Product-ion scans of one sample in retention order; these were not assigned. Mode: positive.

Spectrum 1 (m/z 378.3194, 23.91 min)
81.068 31
105.067 121
107.081 35
119.082 72
127.108 32
133.102 60
145.118 405
146.116 63
164.175 30
253.194 33
256.098 33
262.092 30
271.205 540
272.217 85
283.134 32
283.249 31
284.086 88
285.094 51
288.106 37
291.145 36
300.165 33
325.261 72
326.253 77
327.187 35
337.117 31
337.213 36
342.212 41
343.259 999
344.266 171
350.291 36
359.331 35
360.115 36
360.285 30
361.288 103
376.221 106

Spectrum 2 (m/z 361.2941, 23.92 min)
91.048 628
93.065 157
95.086 400
97.062 342
102.064 442
105.034 999
106.035 478
107.117 300
108.078 235
109.079 264
115.090 428
116.051 285
117.042 278
130.068 193
163.077 171
254.169 128
268.318 285
271.211 293
275.214 285
283.157 214
283.255 136
293.243 143
295.126 235
297.304 335
301.196 243
303.188 128
304.984 128
314.077 243
325.200 235
325.958 171
342.117 278
343.182 321
343.348 128
344.238 514
345.161 164
359.195 521

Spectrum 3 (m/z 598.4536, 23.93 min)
97.058 77
99.077 99
114.080 52
115.078 130
154.086 47
157.125 123
215.165 48
260.247 60
267.106 49
269.218 56
291.158 52
291.239 64
294.016 48
309.224 120
315.199 87
331.259 47
343.184 59
349.280 95
350.238 60
361.188 65
367.257 235
399.105 51
401.228 51
413.669 49
425.311 100
438.250 56
494.321 51
538.483 57
553.436 52
569.262 56
581.424 540
582.424 381
582.647 49
595.376 135
596.301 73
598.452 999

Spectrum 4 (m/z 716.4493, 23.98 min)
101.056 229
103.048 26
105.069 586
106.074 77
119.086 30
121.063 52
131.080 37
133.087 50
147.082 26
309.202 24
313.185 20
333.094 31
357.205 20
369.268 30
371.245 20
373.212 113
375.215 22
387.270 27
417.225 23
418.253 26
425.319 24
463.262 28
491.276 32
507.285 32
508.294 21
549.311 39
595.339 172
596.350 50
697.531 22
699.412 582
699.625 33
700.419 336
701.427 54
713.451 87
714.463 83
716.446 999

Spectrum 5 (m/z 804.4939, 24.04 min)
105.069 779
106.070 114
131.087 32
133.090 45
134.086 25
309.188 35
327.284 60
328.294 40
345.293 93
373.213 86
374.218 67
419.230 27
683.399 97
684.396 70
685.415 34
700.377 25
787.455 290
788.467 421
789.464 107
790.475 32
804.488 999

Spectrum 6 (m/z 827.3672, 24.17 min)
109.111 35
130.058 35
263.162 41
320.069 34
345.288 33
347.107 37
361.024 32
371.109 37
407.129 31
421.099 35
447.272 35
452.208 44
474.357 30
482.100 37
488.361 33
491.285 36
495.192 32
499.280 39
529.337 93
529.997 37
530.348 60
542.580 33
691.384 872
691.580 110
692.389 999
693.396 365
790.724 30
813.510 41

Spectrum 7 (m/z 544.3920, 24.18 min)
100.071 302
105.072 422
106.063 282
113.046 275
148.069 282
274.168 442
289.070 302
292.053 402
293.198 322
313.173 329
317.206 409
319.193 275
320.184 309
377.075 302
382.168 309
385.225 288
393.316 449
398.158 349
405.336 295
414.269 335
420.193 416
441.168 382
463.185 282
471.315 288
473.265 349
476.268 355
489.346 416
508.260 449
513.298 322
524.560 322
526.350 503
527.307 322
529.366 309
541.455 396
542.299 630
542.454 999

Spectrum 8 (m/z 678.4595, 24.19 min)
107.078 500
119.074 524
121.060 540
176.099 403
285.133 395
290.184 387
291.232 774
303.198 371
303.697 500
316.104 379
323.162 475
328.189 387
335.242 492
353.196 427
359.206 362
360.171 564
365.128 411
367.002 387
397.261 540
412.280 475
428.259 362
459.347 419
465.278 524
485.340 387
518.158 427
543.366 387
546.347 580
551.829 362
641.054 427
659.426 774
661.454 475
663.429 371
665.443 371
675.406 467
676.428 999
676.660 387

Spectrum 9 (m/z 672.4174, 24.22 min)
91.056 34
95.079 38
103.049 40
105.069 892
106.070 95
121.062 95
131.087 38
133.088 41
163.062 45
269.150 67
272.104 45
309.196 62
313.168 35
327.295 120
328.297 46
329.286 48
345.304 84
346.302 102
359.216 36
373.215 141
374.214 76
417.244 101
421.229 45
423.245 31
440.247 32
445.249 44
512.269 34
551.320 504
552.321 164
611.358 51
653.478 44
655.383 999
656.384 364
657.414 82
670.480 97
672.412 867

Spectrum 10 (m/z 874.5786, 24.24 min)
98.986 333
125.050 447
291.013 368
296.190 315
313.256 377
327.276 798
328.283 298
341.292 368
345.289 289
352.313 377
364.011 289
377.143 263
380.969 263
389.246 324
421.224 999
422.226 263
425.301 368
439.200 263
443.280 324
470.279 350
477.060 333
479.189 315
509.448 456
533.263 289
550.320 368
595.187 386
605.558 359
606.550 438
622.308 298
636.446 342
687.406 272
692.476 491
729.299 315
858.572 500
859.577 561
861.757 307

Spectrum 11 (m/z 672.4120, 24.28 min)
103.052 52
105.068 980
106.074 68
121.062 67
147.077 31
269.155 39
313.174 56
327.167 32
331.281 35
357.201 36
373.218 188
374.215 33
421.232 42
447.260 76
551.320 999
552.322 319
553.316 47
655.380 837
656.394 321
657.388 97
672.408 736

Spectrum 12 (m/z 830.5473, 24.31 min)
115.071 154
117.087 293
271.080 159
289.067 114
291.213 176
318.117 114
321.128 117
322.131 125
323.718 128
327.671 125
337.204 125
344.190 142
349.385 125
350.272 140
353.141 134
356.279 131
361.245 222
373.113 137
397.248 140
399.241 182
403.246 140
421.230 507
434.168 174
443.062 134
477.032 125
485.161 120
489.056 140
490.276 159
550.521 128
691.376 586
692.390 250
813.505 327
814.512 470
815.136 134
815.525 128
830.555 999

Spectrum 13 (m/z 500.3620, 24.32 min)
91.059 454
101.004 400
104.056 436
119.065 409
133.079 999
168.090 472
267.181 481
271.196 427
289.214 409
296.219 581
309.209 518
312.120 581
323.193 400
331.128 427
347.098 472
353.210 581
359.201 436
363.235 400
365.244 391
365.361 418
373.171 391
398.746 427
399.238 418
417.291 427
440.291 445
441.381 436
458.282 409
464.131 545
467.115 509
481.176 418
482.388 436
483.245 500
484.392 454
485.292 463
485.394 436
498.168 400

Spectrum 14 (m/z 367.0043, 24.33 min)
98.057 203
100.078 191
101.997 140
107.010 137
109.021 207
125.017 113
141.033 168
274.225 86
281.205 109
282.153 121
283.239 125
289.937 86
291.083 82
293.071 144
293.155 156
295.142 261
301.214 156
303.222 219
304.251 152
309.113 156
316.208 121
319.093 125
321.199 187
322.241 94
329.181 137
331.259 180
334.297 82
335.224 152
336.102 109
341.288 156
347.079 144
348.250 137
349.251 316
363.441 90
364.995 98
365.237 999

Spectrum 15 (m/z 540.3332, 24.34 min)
103.106 86
105.070 843
106.070 138
112.087 163
146.097 96
270.034 140
271.164 108
279.267 98
292.057 357
299.126 119
303.975 94
310.072 92
313.178 92
315.177 999
316.179 142
325.225 108
343.130 207
345.104 88
348.260 88
357.130 86
357.280 92
373.238 98
375.221 129
388.137 88
396.180 108
399.256 209
419.237 573
420.253 211
457.296 342
503.344 152
505.347 104
516.206 102
523.350 165
537.338 427
538.181 127
538.338 811

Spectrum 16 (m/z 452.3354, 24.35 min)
105.069 59
107.084 72
119.083 36
121.099 40
321.255 34
339.267 106
357.277 999
358.282 239
359.278 36

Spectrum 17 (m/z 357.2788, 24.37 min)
95.091 70
106.065 53
106.991 63
107.083 63
109.096 56
119.087 48
121.056 49
151.028 85
251.136 49
255.161 84
261.217 77
263.264 70
264.162 77
275.198 73
275.285 82
278.171 84
279.158 85
280.113 84
282.148 63
283.144 63
283.236 82
289.225 82
293.305 44
296.202 48
298.143 46
299.088 43
301.219 66
305.246 75
311.171 82
312.203 60
316.233 60
333.065 58
339.268 167
340.243 73
355.261 153
357.276 999

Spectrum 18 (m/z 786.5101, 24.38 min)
99.046 64
101.024 102
107.079 44
111.060 45
117.051 39
127.033 46
263.110 47
263.196 48
267.151 122
307.148 39
325.227 39
327.286 69
331.146 39
335.223 59
345.298 211
348.218 48
349.171 38
389.105 48
429.316 39
457.277 62
487.327 77
488.252 39
517.378 43
532.377 55
571.364 72
589.378 41
590.369 64
675.354 50
675.581 53
751.373 45
752.499 68
769.487 351
770.495 396
770.739 54
771.510 109
786.514 999

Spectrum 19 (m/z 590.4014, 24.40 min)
91.052 379
103.035 283
121.061 248
124.113 183
130.061 761
133.078 193
135.074 227
174.090 165
265.152 210
266.159 186
267.114 189
273.221 179
279.112 179
291.231 451
298.177 165
303.141 524
310.195 176
318.256 231
327.294 272
330.754 196
335.260 317
341.215 227
342.268 234
343.215 362
391.189 217
397.264 210
453.298 207
455.294 179
457.296 999
465.348 207
468.141 203
479.287 207
535.204 176
555.372 210
573.349 179
588.491 193

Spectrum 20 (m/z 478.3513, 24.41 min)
103.051 438
107.044 438
120.044 704
131.071 847
133.086 800
166.090 504
248.072 409
269.022 485
277.137 476
283.212 409
284.170 428
288.274 495
291.238 904
294.125 504
298.118 466
330.315 457
331.097 447
333.237 400
337.181 428
344.310 457
345.177 647
348.066 409
355.123 419
361.272 523
365.104 523
392.142 485
408.801 457
423.319 999
424.280 457
426.354 457
436.085 514
442.332 533
443.394 409
459.300 590
461.347 580
476.347 618

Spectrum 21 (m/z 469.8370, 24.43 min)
91.047 516
96.045 797
97.058 483
109.100 932
125.090 483
142.143 438
160.054 438
177.117 483
200.071 427
273.183 460
281.146 539
283.154 483
289.135 460
296.300 415
305.110 516
313.156 584
315.244 460
319.168 415
321.195 741
329.247 505
341.107 516
347.284 550
351.226 438
360.209 707
362.380 449
364.118 460
377.147 427
388.220 415
399.309 494
415.234 438
433.239 539
435.390 516
436.258 573
450.245 999
453.685 449
467.304 808

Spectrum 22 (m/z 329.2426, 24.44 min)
87.097 42
95.094 40
98.977 35
100.121 20
103.059 46
105.065 32
107.075 111
109.070 26
115.052 48
121.096 63
125.073 39
127.863 30
131.079 60
133.090 29
147.115 32
155.079 32
252.085 50
253.097 48
254.100 32
263.202 49
265.155 43
270.241 40
272.270 27
275.181 50
283.272 23
285.197 27
291.103 21
293.235 75
300.192 31
300.311 30
310.275 35
327.253 145
329.244 999

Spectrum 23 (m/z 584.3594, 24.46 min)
103.056 36
105.069 959
106.074 78
121.060 39
269.156 77
271.151 44
313.179 50
315.181 37
359.204 491
360.210 109
373.214 47
463.270 999
464.275 287
465.263 55
567.334 200
568.339 145
582.367 42
584.358 101

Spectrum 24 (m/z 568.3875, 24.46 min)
101.061 367
102.059 453
104.059 538
105.074 760
107.004 444
121.063 692
123.061 367
130.064 470
149.099 384
260.094 435
283.166 384
285.146 376
291.219 879
292.219 376
318.277 410
318.856 410
328.080 367
333.232 820
336.219 461
336.361 418
352.954 384
359.213 376
363.070 581
397.228 384
397.342 384
421.211 401
430.267 393
446.262 384
448.267 376
517.130 393
534.293 401
549.279 410
550.368 999
551.396 453
553.343 461
566.401 478

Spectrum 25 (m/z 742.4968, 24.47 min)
59.028 97
94.927 103
99.072 97
105.068 466
227.190 165
264.140 94
265.153 103
267.145 350
269.146 95
286.204 99
293.188 132
297.028 103
300.690 106
315.200 143
327.290 108
358.194 99
359.256 106
387.285 139
397.275 121
406.096 101
413.270 185
415.289 150
429.250 143
487.339 125
531.359 128
536.172 114
549.478 138
551.491 171
659.411 108
671.436 136
725.460 999
725.653 128
726.456 554
727.471 370
728.384 128
740.496 156

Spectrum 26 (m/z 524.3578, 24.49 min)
94.057 323
95.081 493
96.045 292
103.049 299
105.051 366
109.061 256
121.077 274
133.088 268
284.190 299
291.233 445
293.224 414
299.180 280
311.182 268
315.169 274
317.206 274
336.249 329
351.196 280
352.148 268
355.344 280
371.215 262
386.174 317
387.218 390
413.249 274
424.320 262
441.289 402
480.400 268
481.310 396
487.316 292
490.307 432
494.278 353
507.301 311
510.330 451
521.309 329
522.337 688
522.474 353
524.363 999

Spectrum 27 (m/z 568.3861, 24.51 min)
91.051 159
105.065 354
106.993 164
117.095 150
121.060 488
131.073 168
133.085 524
164.089 127
265.173 159
270.054 139
273.214 129
277.140 148
291.229 999
292.232 325
311.200 134
317.243 204
318.241 127
327.205 136
328.212 191
335.263 232
337.152 166
339.110 159
352.743 136
397.229 223
430.065 145
430.266 154
437.354 154
451.278 129
497.325 127
512.361 127
517.334 218
521.645 159
529.338 168
535.332 148
536.263 202
568.382 406

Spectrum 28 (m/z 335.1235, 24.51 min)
96.047 130
105.085 87
106.054 84
109.098 89
111.048 108
151.080 130
243.118 49
246.114 146
260.142 144
261.092 138
264.082 114
265.116 116
273.222 133
274.080 49
275.076 108
278.160 84
281.027 54
287.183 54
287.941 57
289.210 79
291.219 100
294.902 46
295.163 249
297.285 97
301.213 162
303.174 60
304.106 79
305.097 89
307.126 65
313.874 51
314.054 84
319.068 87
333.060 114
333.190 157
333.296 84
335.128 999

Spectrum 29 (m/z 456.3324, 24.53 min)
89.053 277
99.088 351
112.089 580
117.068 344
119.081 553
136.071 358
266.056 297
266.192 439
279.179 432
279.267 378
283.155 540
295.102 310
299.197 378
307.142 283
319.212 290
321.232 479
322.191 304
323.243 358
327.072 283
335.124 358
335.232 371
336.125 290
339.316 722
341.194 290
375.276 574
398.230 500
403.347 304
404.117 364
411.306 500
412.141 304
415.246 310
421.323 290
438.332 479
439.300 304
441.376 283
454.305 999

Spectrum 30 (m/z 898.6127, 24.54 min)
188.151 905
261.116 603
270.029 792
295.161 716
335.105 792
345.198 509
347.187 584
373.118 659
387.127 547
393.200 679
408.258 528
429.938 999
445.298 773
474.280 528
489.190 716
518.317 509
522.258 584
531.315 584
553.274 659
563.338 547
571.240 641
589.308 509
596.234 679
618.496 754
654.407 716
655.171 698
657.348 528
680.420 584
686.361 565
691.540 603
692.463 754
777.581 509
782.326 603
811.410 698
865.513 659
882.331 716

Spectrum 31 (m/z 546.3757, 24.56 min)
91.049 89
103.050 196
107.049 203
117.068 154
119.051 82
121.057 87
133.088 218
151.088 82
242.122 84
278.106 105
283.179 176
289.206 116
291.227 999
293.235 114
305.089 292
311.199 242
319.105 89
323.184 89
335.145 202
336.257 91
339.190 82
347.217 89
351.191 93
408.246 118
427.306 107
428.287 94
434.050 85
475.279 140
513.268 82
518.238 100
526.388 93
527.272 118
528.349 118
530.362 133
544.340 147
546.378 527

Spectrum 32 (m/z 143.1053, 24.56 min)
98.009 188
113.026 999
126.034 188
136.105 212

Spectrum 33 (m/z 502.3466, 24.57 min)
103.045 263
106.995 287
112.085 574
119.080 263
120.090 263
259.100 269
262.032 299
267.827 269
285.221 287
291.235 999
309.196 269
310.356 598
317.246 329
323.215 281
326.215 299
327.170 263
335.152 395
361.236 323
366.243 269
369.308 532
384.158 269
385.128 365
387.333 526
397.199 317
412.335 425
414.107 287
417.291 490
430.113 407
440.348 437
443.333 281
451.327 275
469.361 389
485.354 269
486.367 317
499.343 389
500.348 526

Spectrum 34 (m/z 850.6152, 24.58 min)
111.110 231
115.093 237
121.055 237
274.103 214
295.079 225
316.076 312
319.247 248
332.241 277
344.104 248
349.205 208
381.263 208
403.202 243
421.283 237
422.167 289
423.289 231
458.969 208
463.233 231
478.156 225
482.358 318
497.305 248
504.502 214
506.187 214
561.254 237
568.380 214
571.160 231
590.816 214
618.383 266
652.232 289
692.372 497
693.419 248
795.540 289
834.576 659
835.593 381
836.585 219
837.595 519
850.615 999

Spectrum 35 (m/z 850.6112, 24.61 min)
89.054 202
107.968 237
273.219 294
291.219 329
292.247 180
309.141 171
315.172 245
346.166 180
360.032 166
377.032 175
387.223 180
403.166 166
409.318 215
418.121 175
420.297 166
429.162 298
439.109 180
453.269 232
509.181 215
515.327 184
521.303 171
526.416 197
531.452 188
556.289 171
610.354 223
613.365 210
688.154 184
733.335 223
748.987 197
758.482 175
761.291 232
833.603 188
834.600 447
836.366 272
837.540 513
850.620 999

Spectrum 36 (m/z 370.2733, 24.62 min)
93.068 13
95.088 14
112.064 14
114.088 12
129.038 10
130.061 152
131.056 13
132.073 13
158.058 32
158.956 13
168.090 12
274.082 9
285.147 10
289.189 30
290.186 9
295.134 11
299.266 8
301.154 8
307.307 11
309.160 14
312.314 12
315.275 19
324.335 21
325.327 14
326.938 10
335.335 14
336.288 13
347.148 8
350.226 14
352.282 10
353.225 13
356.335 12
368.002 10
368.245 14
368.403 33
370.270 999

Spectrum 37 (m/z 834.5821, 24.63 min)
101.051 287
105.069 229
113.050 225
133.083 282
272.150 205
332.156 263
338.846 220
343.205 244
346.278 215
356.398 191
382.251 205
388.317 201
399.100 191
413.270 186
429.167 253
441.289 186
447.334 182
464.162 186
480.336 191
516.183 205
540.307 220
565.440 205
585.279 210
586.234 220
626.018 196
627.377 282
642.210 186
701.406 244
755.299 229
817.574 205
818.014 186
818.576 239
819.512 220
819.692 186
831.292 253
834.585 999

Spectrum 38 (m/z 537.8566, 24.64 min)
98.980 144
104.100 138
105.065 498
106.064 119
119.081 169
133.084 293
134.071 144
141.107 183
269.217 119
276.104 133
278.291 127
289.243 174
291.232 346
293.170 127
307.238 235
309.082 147
315.181 999
326.129 219
327.005 119
339.144 144
343.141 122
358.270 125
377.152 188
377.270 147
381.271 125
398.188 119
400.163 119
419.242 650
433.120 277
482.261 125
487.374 155
494.334 119
517.201 313
522.178 144
523.332 274
535.330 202

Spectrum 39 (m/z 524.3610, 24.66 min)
93.055 143
103.052 141
105.067 137
106.065 145
107.079 186
109.104 121
121.065 651
133.088 362
165.097 186
181.971 108
204.974 123
265.157 125
271.165 141
273.212 119
279.162 139
281.162 135
283.022 139
283.171 158
291.232 999
292.236 317
297.163 117
309.196 178
317.255 145
335.257 149
343.217 133
367.225 106
387.252 129
391.247 137
415.232 111
451.234 162
483.069 111
503.313 166
507.292 106
511.357 135
521.324 272
522.296 340

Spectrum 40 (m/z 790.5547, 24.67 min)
95.081 33
109.061 34
275.178 33
285.684 31
292.051 35
301.201 31
334.103 37
337.173 31
341.318 35
351.193 30
352.263 41
359.277 62
361.272 35
370.180 34
374.140 37
410.108 32
435.134 32
461.259 30
464.400 37
540.297 37
544.372 37
575.134 36
583.291 40
603.546 47
604.527 34
605.548 474
606.542 71
624.261 31
653.286 36
657.310 36
674.296 33
734.378 33
773.532 255
774.194 30
774.524 137
790.550 999

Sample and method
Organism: Bacteria (unidentified marine isolate)
Acquired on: micrOTOF-Q II
Extract: ethyl acetate
Material: bacterial culture extract
Medium: A1 liquid medium
Insecticidal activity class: C
Method: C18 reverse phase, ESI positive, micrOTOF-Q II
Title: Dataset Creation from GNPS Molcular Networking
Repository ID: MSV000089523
